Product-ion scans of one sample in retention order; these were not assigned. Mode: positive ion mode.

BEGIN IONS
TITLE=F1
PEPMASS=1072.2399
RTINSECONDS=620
1008.240 62
1007.250 210
1006.250 345
1005.248 624
1004.252 785
1003.250 817
691.148 60
689.157 50
618.147 60
617.135 106
616.138 195
615.140 272
583.113 48
582.128 56
581.106 132
544.122 90
543.116 352
542.118 473
541.120 999
540.139 44
510.094 58
509.092 89
508.097 153
507.090 503
469.104 78
468.106 120
467.096 343
433.074 101
362.925 36
226.934 36
END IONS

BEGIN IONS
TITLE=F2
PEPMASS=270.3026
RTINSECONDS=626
270.302 999
268.248 34
227.239 23
226.238 142
187.207 63
186.204 375
184.188 33
114.101 22
102.103 39
END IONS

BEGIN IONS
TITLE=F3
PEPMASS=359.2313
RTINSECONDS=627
359.232 999
357.196 186
357.148 37
158.942 78
140.121 43
132.963 36
90.949 181
END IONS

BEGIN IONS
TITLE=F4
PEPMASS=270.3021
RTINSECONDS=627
270.303 999
268.253 31
254.234 30
227.244 23
226.237 115
204.043 45
187.207 53
186.203 319
184.187 32
158.172 20
114.101 25
102.098 20
END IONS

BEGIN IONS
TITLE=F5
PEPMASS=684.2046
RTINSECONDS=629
684.204 63
431.082 176
430.083 201
429.083 751
418.990 86
400.984 58
373.077 46
361.020 175
360.023 298
359.020 999
357.062 137
356.063 207
355.062 484
343.003 95
342.006 127
341.009 366
300.051 49
299.051 270
295.091 48
284.997 198
281.040 69
266.989 93
241.078 66
240.080 73
239.080 603
226.030 104
225.027 448
223.050 104
222.070 62
221.068 190
207.015 121
168.036 61
167.036 191
149.023 166
147.044 51
73.016 110
END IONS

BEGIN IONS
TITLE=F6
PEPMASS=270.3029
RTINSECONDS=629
270.302 999
268.251 43
227.239 41
226.241 89
203.051 17
187.208 40
186.203 386
184.189 25
158.168 32
132.963 32
102.100 23
85.070 23
END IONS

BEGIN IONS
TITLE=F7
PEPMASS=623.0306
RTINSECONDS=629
623.031 999
621.410 46
620.360 35
559.020 60
558.018 311
541.015 104
540.003 837
478.980 48
477.987 321
475.992 205
456.983 39
455.985 153
433.983 40
415.970 146
413.970 174
393.965 190
373.957 60
351.953 76
333.940 40
331.941 69
329.953 65
311.937 43
292.909 34
291.931 54
289.930 60
269.925 47
248.964 69
247.912 35
216.905 51
158.941 45
END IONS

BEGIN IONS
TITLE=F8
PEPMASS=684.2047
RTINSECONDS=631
489.054 46
431.083 242
430.083 263
429.082 679
419.993 44
418.989 84
400.979 59
361.018 205
360.021 349
359.020 999
357.062 98
356.060 184
355.061 668
343.003 61
342.012 85
341.008 400
301.045 43
299.049 288
285.996 49
284.998 188
281.039 100
266.990 47
240.080 105
239.080 456
227.022 52
226.027 90
225.027 263
223.046 65
222.068 48
221.069 249
207.014 46
168.036 43
167.035 176
149.023 165
147.042 109
73.016 100
END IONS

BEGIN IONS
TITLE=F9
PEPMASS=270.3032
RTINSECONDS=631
270.302 999
268.247 24
254.233 19
227.246 21
226.234 98
204.044 48
187.205 22
186.203 334
158.172 19
134.981 27
115.112 18
102.101 56
86.066 17
END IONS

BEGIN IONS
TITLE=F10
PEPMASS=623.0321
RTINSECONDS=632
623.031 999
558.017 256
541.005 134
540.005 934
477.986 284
475.988 128
457.982 73
455.980 125
416.951 67
415.963 84
413.964 113
393.965 163
373.958 48
353.944 50
352.933 79
351.949 98
331.949 73
329.951 57
300.313 53
291.922 49
289.933 59
269.925 54
END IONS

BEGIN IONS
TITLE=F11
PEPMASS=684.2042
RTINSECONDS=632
474.998 48
431.082 157
430.085 260
429.083 538
418.990 91
400.980 86
373.073 41
361.019 179
360.021 307
359.020 999
357.060 126
356.061 179
355.061 628
343.005 80
342.009 88
341.008 302
300.050 61
299.051 270
286.993 39
285.999 38
284.998 178
281.039 85
266.986 79
240.081 74
239.080 474
227.024 40
226.029 79
225.027 314
223.049 67
222.069 46
221.069 213
207.016 90
167.035 188
149.023 226
147.044 78
73.016 113
END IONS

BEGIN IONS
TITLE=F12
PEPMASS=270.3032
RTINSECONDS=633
270.303 999
268.248 34
254.234 25
230.130 28
227.242 51
226.238 70
187.205 35
186.204 275
184.188 32
148.062 18
134.979 19
102.102 29
100.086 25
83.055 26
72.049 19
END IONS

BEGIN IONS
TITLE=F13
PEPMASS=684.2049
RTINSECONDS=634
431.083 186
430.083 228
429.083 644
419.992 55
418.990 100
400.979 108
361.017 194
360.020 347
359.021 999
357.060 101
356.062 244
355.064 544
343.005 77
342.009 119
341.008 440
301.049 56
300.052 86
299.050 308
295.093 53
286.000 73
284.998 214
281.041 125
266.985 96
240.081 112
239.080 467
226.028 70
225.027 399
223.050 80
222.070 69
221.069 234
207.016 92
167.035 188
149.023 292
147.043 97
91.028 48
73.016 112
END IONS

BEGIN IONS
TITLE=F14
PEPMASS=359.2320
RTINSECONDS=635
359.231 999
357.202 138
313.188 35
226.936 85
156.973 36
90.949 264
END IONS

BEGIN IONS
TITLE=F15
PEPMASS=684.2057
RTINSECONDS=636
681.281 92
431.084 82
430.081 315
429.083 407
418.991 96
362.011 86
361.014 243
360.017 294
359.019 999
356.059 144
355.059 613
343.003 153
342.011 208
341.007 330
301.049 93
300.053 82
299.050 207
295.090 96
285.001 160
281.044 98
266.986 159
253.092 76
243.926 76
241.080 89
240.080 116
239.079 378
226.936 126
225.027 470
222.077 125
221.065 109
207.016 145
167.035 117
158.941 94
149.025 148
147.044 181
73.016 76
END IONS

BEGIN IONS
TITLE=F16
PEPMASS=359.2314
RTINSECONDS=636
359.231 999
357.193 73
357.162 59
158.943 97
90.949 159
END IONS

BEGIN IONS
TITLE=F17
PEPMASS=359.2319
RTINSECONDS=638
359.230 999
357.200 158
222.962 38
167.975 40
158.942 45
132.964 38
90.947 99
END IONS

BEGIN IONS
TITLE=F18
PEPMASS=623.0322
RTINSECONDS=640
623.032 999
621.426 38
559.023 39
558.015 272
541.005 69
540.004 884
496.011 49
478.980 38
477.985 240
475.987 262
457.976 62
455.983 223
415.961 72
414.956 56
413.968 93
411.975 47
393.964 206
371.953 67
353.946 51
352.946 44
351.945 72
349.959 47
333.940 48
331.948 108
329.952 41
311.941 37
292.914 38
289.931 82
287.936 36
226.936 57
158.944 65
END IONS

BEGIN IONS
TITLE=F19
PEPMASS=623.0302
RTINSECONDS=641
623.032 999
558.018 275
541.003 105
540.005 932
477.984 329
475.994 213
455.985 173
415.968 166
413.971 219
393.964 216
353.950 61
352.935 47
351.956 72
331.944 96
290.920 95
289.933 95
158.940 48
125.966 56
END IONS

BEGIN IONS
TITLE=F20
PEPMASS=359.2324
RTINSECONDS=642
359.233 999
357.197 122
226.933 75
158.942 105
90.949 127
END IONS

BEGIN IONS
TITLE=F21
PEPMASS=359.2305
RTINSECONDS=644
359.230 999
357.194 109
226.928 57
158.942 181
156.969 50
90.949 325
END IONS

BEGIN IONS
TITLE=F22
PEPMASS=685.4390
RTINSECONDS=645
685.436 999
683.443 45
429.083 141
360.024 65
359.022 144
355.063 78
226.938 62
223.046 55
221.070 47
END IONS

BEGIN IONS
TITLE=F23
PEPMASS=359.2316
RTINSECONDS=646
359.231 999
357.199 163
313.187 36
156.964 42
90.947 183
END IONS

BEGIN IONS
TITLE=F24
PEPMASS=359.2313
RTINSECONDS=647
359.233 999
357.188 199
226.937 69
158.944 63
90.948 258
END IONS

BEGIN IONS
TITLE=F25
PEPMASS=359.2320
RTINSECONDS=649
359.231 999
357.198 247
226.937 52
158.943 105
90.948 103
END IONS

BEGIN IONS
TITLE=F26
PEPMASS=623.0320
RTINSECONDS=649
623.031 999
619.455 41
602.024 52
559.021 64
558.018 242
541.004 64
540.006 778
478.994 47
477.986 334
475.991 198
457.969 36
455.983 81
433.985 41
416.964 41
415.962 72
413.967 80
394.967 44
393.962 166
371.959 43
351.948 34
331.946 80
329.952 45
291.930 33
290.916 76
289.930 58
158.945 50
END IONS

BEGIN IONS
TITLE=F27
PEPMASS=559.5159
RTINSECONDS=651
559.515 999
225.030 47
END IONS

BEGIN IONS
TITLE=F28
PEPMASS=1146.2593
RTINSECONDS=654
1100.256 38
1083.260 38
1082.274 85
1081.271 251
1080.270 379
1079.269 678
1078.271 876
1077.273 788
763.182 43
689.159 79
658.140 42
657.124 94
656.128 66
655.130 150
618.139 105
617.142 195
616.136 188
615.140 258
584.116 58
583.106 67
582.112 217
581.112 273
545.116 38
544.118 152
543.114 261
542.121 362
541.117 999
508.085 42
507.095 164
470.103 47
469.096 65
468.102 80
467.097 194
433.070 69
211.001 52
136.977 42
END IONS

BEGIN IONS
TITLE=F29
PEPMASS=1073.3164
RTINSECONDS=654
505.105 43
504.106 42
503.104 60
447.108 56
446.112 82
445.114 227
432.081 35
431.083 52
430.086 143
429.083 382
415.031 54
374.084 36
373.090 150
372.094 200
371.092 483
361.017 72
360.022 79
359.018 246
358.060 43
357.058 200
356.061 288
355.062 999
341.009 102
301.047 49
300.050 67
299.051 288
298.070 34
297.069 60
284.999 162
281.036 105
266.985 39
239.080 52
225.027 46
223.047 120
167.037 49
149.025 43
END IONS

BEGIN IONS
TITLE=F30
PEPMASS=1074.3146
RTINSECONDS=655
504.110 44
503.102 64
447.112 52
446.115 100
445.115 199
432.085 40
431.082 135
430.083 210
429.083 419
416.033 42
415.030 96
374.087 50
373.088 125
372.095 190
371.093 558
361.020 51
360.020 102
359.021 365
357.060 195
356.061 395
355.062 999
341.010 68
301.051 48
300.053 93
299.051 321
297.071 110
284.997 85
282.036 36
281.039 126
239.080 46
225.028 42
224.049 49
223.047 130
221.068 43
167.035 66
149.021 43
END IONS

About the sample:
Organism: Cyanobacteria
MS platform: maXis
Sample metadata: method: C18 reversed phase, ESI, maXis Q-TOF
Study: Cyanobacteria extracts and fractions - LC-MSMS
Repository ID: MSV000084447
